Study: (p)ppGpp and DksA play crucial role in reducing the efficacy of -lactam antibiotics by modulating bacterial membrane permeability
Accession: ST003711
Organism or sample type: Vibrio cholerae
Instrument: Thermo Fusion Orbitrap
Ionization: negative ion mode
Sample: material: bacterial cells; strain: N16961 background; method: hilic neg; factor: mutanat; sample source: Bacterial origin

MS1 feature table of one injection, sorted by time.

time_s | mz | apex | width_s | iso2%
304 | 157.8625 | 6.4e3 | 21 | -
306 | 145.0505 | 3.5e4 | 13 | -
306 | 140.9860 | 8.8e3 | 36 | -
306 | 300.8693 | 6.2e3 | 12 | -
306 | 265.0944 | 5.0e3 | 7 | -
308 | 369.1340 | 9.9e3 | 7 | -
308 | 91.0300 | 8.8e3 | 181 | -
308 | 137.9178 | 6.8e3 | 27 | -
308 | 151.0399 | 5.6e3 | 55 | -
308 | 298.7569 | 5.5e3 | 27 | -
308 | 372.6897 | 5.5e3 | 20 | -
310 | 244.7875 | 1.0e4 | 23 | -
310 | 290.8406 | 7.6e3 | 11 | -
310 | 988.1086 | 7.5e3 | 18 | -
310 | 618.4451 | 7.2e3 | 14 | -
310 | 188.9717 | 5.9e3 | 41 | -
310 | 104.9537 | 5.8e3 | 16 | -
310 | 169.8771 | 5.4e3 | 59 | -
310 | 727.3818 | 5.3e3 | 18 | -
310 | 359.7161 | 4.9e3 | 9 | -
312 | 408.6268 | 2.0e4 | 19 | -
312 | 390.6551 | 1.2e4 | 23 | -
312 | 404.6324 | 1.1e4 | 19 | -
312 | 261.8925 | 1.0e4 | 27 | -
312 | 310.9942 | 8.0e3 | 30 | -
312 | 486.5541 | 7.8e3 | 20 | -
312 | 676.4042 | 7.1e3 | 13 | -
312 | 298.7519 | 7.0e3 | 16 | -
312 | 231.9786 | 6.8e3 | 46 | -
312 | 544.5125 | 6.8e3 | 14 | -
312 | 208.9346 | 6.5e3 | 20 | -
312 | 253.8270 | 6.0e3 | 9 | -
312 | 297.8693 | 5.5e3 | 18 | -
312 | 258.8192 | 4.9e3 | 14 | -
313 | 153.8685 | 5.8e4 | 29 | -
313 | 334.6942 | 4.7e4 | 21 | -
313 | 303.0503 | 4.6e4 | 11 | -
313 | 220.9710 | 4.6e4 | 14 | -
313 | 182.8345 | 3.1e4 | 32 | -
313 | 259.8164 | 2.9e4 | 11 | -
313 | 274.0934 | 2.8e4 | 11 | -
313 | 482.5594 | 2.4e4 | 18 | -
313 | 158.8466 | 2.3e4 | 23 | -
313 | 406.6296 | 2.1e4 | 21 | -
313 | 336.6916 | 2.1e4 | 19 | -
313 | 242.7903 | 2.1e4 | 34 | -
313 | 314.7260 | 2.0e4 | 21 | -
313 | 222.9680 | 1.7e4 | 18 | -
313 | 161.8422 | 1.7e4 | 11 | -
313 | 466.5852 | 1.7e4 | 16 | -
313 | 243.0624 | 1.6e4 | 27 | -
313 | 558.4895 | 1.4e4 | 16 | -
313 | 305.0475 | 1.4e4 | 14 | -
313 | 540.5178 | 1.4e4 | 14 | -
313 | 410.6244 | 1.4e4 | 11 | -
313 | 464.5876 | 1.4e4 | 14 | -
313 | 240.7932 | 1.3e4 | 28 | -
313 | 690.3807 | 1.3e4 | 16 | -
313 | 112.8970 | 1.2e4 | 34 | -
313 | 166.8349 | 1.1e4 | 9 | -
313 | 320.7174 | 1.1e4 | 21 | -
313 | 554.4946 | 1.1e4 | 14 | -
313 | 311.0999 | 1.1e4 | 16 | -
313 | 159.8450 | 1.1e4 | 7 | -
313 | 193.8156 | 1.0e4 | 21 | -
313 | 614.4508 | 1.0e4 | 14 | -
313 | 704.3573 | 1.0e4 | 14 | -
313 | 468.5824 | 9.4e3 | 14 | -
313 | 616.4480 | 9.3e3 | 18 | -
313 | 183.0775 | 8.8e3 | 7 | -
313 | 202.9604 | 8.8e3 | 11 | -
313 | 478.5650 | 8.3e3 | 16 | -
313 | 632.4221 | 8.3e3 | 18 | -
313 | 674.4070 | 8.0e3 | 14 | -
313 | 213.8798 | 7.6e3 | 11 | -
313 | 136.8629 | 7.4e3 | 32 | -
313 | 121.9439 | 7.4e3 | 18 | -
313 | 219.8455 | 7.0e3 | 16 | -
313 | 302.7462 | 6.3e3 | 21 | -
313 | 167.8366 | 5.8e3 | 9 | -
313 | 174.8395 | 5.3e3 | 11 | -
313 | 374.6815 | 5.2e3 | 7 | -
315 | 94.9249 | 6.1e4 | 21 | -
315 | 256.7672 | 4.6e4 | 25 | -
315 | 227.1402 | 3.9e4 | 7 | -
315 | 247.0405 | 3.9e4 | 14 | -
315 | 155.8655 | 3.8e4 | 27 | -
315 | 330.6998 | 3.5e4 | 23 | -
315 | 316.7230 | 3.4e4 | 23 | -
315 | 184.8315 | 3.2e4 | 34 | -
315 | 260.7615 | 3.2e4 | 27 | -
315 | 318.7202 | 2.8e4 | 19 | -
315 | 258.1461 | 2.7e4 | 11 | -
315 | 112.8959 | 2.7e4 | 37 | -
315 | 119.9468 | 2.2e4 | 23 | -
315 | 480.5621 | 2.1e4 | 18 | -
315 | 135.9208 | 2.0e4 | 30 | -
315 | 393.2781 | 1.6e4 | 9 | -
315 | 484.5568 | 1.6e4 | 18 | -
315 | 556.4920 | 1.5e4 | 16 | -
315 | 688.3835 | 1.4e4 | 14 | -
315 | 470.3351 | 1.4e4 | 9 | -
315 | 542.5152 | 1.3e4 | 16 | -
315 | 630.4247 | 1.3e4 | 9 | -
315 | 365.2465 | 1.3e4 | 7 | -
315 | 392.6526 | 1.2e4 | 21 | -
315 | 227.0329 | 1.2e4 | 29 | -
315 | 96.9219 | 1.2e4 | 12 | -
315 | 538.5206 | 1.1e4 | 18 | -
315 | 300.7491 | 1.1e4 | 19 | -
315 | 639.0105 | 1.0e4 | 11 | -
315 | 692.3780 | 9.8e3 | 14 | -
315 | 706.3547 | 9.8e3 | 16 | -
315 | 262.7589 | 9.7e3 | 21 | -
315 | 686.3864 | 9.5e3 | 16 | -
315 | 708.3518 | 9.5e3 | 9 | -
315 | 223.9736 | 9.2e3 | 16 | -
315 | 230.0469 | 8.9e3 | 11 | -
315 | 186.8286 | 8.9e3 | 32 | -
315 | 372.9437 | 8.4e3 | 11 | -
315 | 166.8331 | 8.2e3 | 36 | -
315 | 168.9140 | 7.8e3 | 37 | -
315 | 450.6110 | 7.5e3 | 11 | -
315 | 263.8896 | 7.2e3 | 30 | -
315 | 612.4539 | 7.1e3 | 18 | -
315 | 524.5439 | 7.0e3 | 14 | -
315 | 375.0702 | 6.9e3 | 14 | -
315 | 600.4742 | 6.5e3 | 7 | -
315 | 168.8575 | 6.4e3 | 29 | -
315 | 598.4776 | 5.7e3 | 16 | -
315 | 394.6500 | 5.6e3 | 18 | -
317 | 719.4875 | 6.1e4 | 9 | -
317 | 745.5030 | 3.4e4 | 9 | -
317 | 221.9764 | 2.7e4 | 19 | -
317 | 265.1481 | 2.5e4 | 7 | -
317 | 339.2001 | 2.0e4 | 11 | -
317 | 209.0667 | 2.0e4 | 18 | -
317 | 375.2754 | 2.0e4 | 27 | -
317 | 201.8020 | 1.9e4 | 29 | -
317 | 299.0111 | 1.8e4 | 13 | -
317 | 717.4717 | 1.6e4 | 9 | -
317 | 418.3258 | 1.5e4 | 12 | -
317 | 232.0053 | 1.4e4 | 20 | -
317 | 206.0024 | 1.4e4 | 16 | -
317 | 173.0567 | 1.3e4 | 7 | -
317 | 403.3069 | 1.2e4 | 9 | -
317 | 154.8686 | 7.7e3 | 30 | -
317 | 338.6889 | 5.5e3 | 18 | -
317 | 240.7983 | 5.4e3 | 23 | -
317 | 388.6639 | 5.4e3 | 18 | -
317 | 272.0626 | 5.0e3 | 11 | -
319 | 150.9803 | 2.0e4 | 11 | -
319 | 246.0209 | 1.8e4 | 21 | -
319 | 217.1194 | 1.3e4 | 12 | -
319 | 302.8220 | 1.1e4 | 7 | -
319 | 293.1145 | 7.6e3 | 9 | -
319 | 177.8447 | 6.9e3 | 23 | -
319 | 190.9518 | 6.4e3 | 7 | -
319 | 219.8554 | 5.8e3 | 21 | -
319 | 108.0215 | 5.5e3 | 53 | -
319 | 191.0561 | 5.4e3 | 30 | -
321 | 173.0091 | 3.7e4 | 41 | -
321 | 277.8424 | 3.2e4 | 11 | -
321 | 172.9622 | 3.0e4 | 11 | -
321 | 275.8453 | 2.8e4 | 11 | -
321 | 190.9332 | 2.6e4 | 9 | -
321 | 118.0225 | 2.0e4 | 12 | -
321 | 268.9707 | 1.9e4 | 7 | -
321 | 262.8690 | 1.8e4 | 9 | -
321 | 264.8661 | 1.4e4 | 9 | -
321 | 198.9650 | 1.4e4 | 9 | -
321 | 986.4789 | 1.1e4 | 18 | -
321 | 279.8395 | 9.9e3 | 7 | -
321 | 167.9971 | 8.9e3 | 11 | -
321 | 179.8418 | 7.0e3 | 25 | -
321 | 221.8525 | 7.0e3 | 20 | -
321 | 288.1566 | 6.2e3 | 14 | -
321 | 996.4734 | 5.2e3 | 16 | -
322 | 218.0670 | 4.4e4 | 9 | -
322 | 977.4967 | 2.4e4 | 16 | -
322 | 212.9808 | 2.3e4 | 11 | -
322 | 328.1074 | 1.4e4 | 16 | -
322 | 358.1986 | 1.3e4 | 11 | -
322 | 187.0098 | 1.2e4 | 55 | -
322 | 226.8922 | 1.1e4 | 9 | -
322 | 376.7548 | 9.7e3 | 7 | -
322 | 174.9593 | 8.2e3 | 9 | -
322 | 197.0068 | 7.7e3 | 9 | -
322 | 672.3578 | 7.6e3 | 9 | -
322 | 856.9790 | 6.8e3 | 29 | -
322 | 324.8693 | 6.3e3 | 7 | -
322 | 72.0170 | 5.8e3 | 9 | -
324 | 232.9755 | 2.6e4 | 57 | -
324 | 189.0880 | 9.3e3 | 14 | -
324 | 943.4652 | 8.7e3 | 20 | -
324 | 992.5497 | 8.2e3 | 18 | -
324 | 158.0821 | 6.8e3 | 112 | -
324 | 970.0098 | 5.6e3 | 9 | -
326 | 923.0003 | 3.7e4 | 12 | -
326 | 276.9886 | 1.8e4 | 7 | -
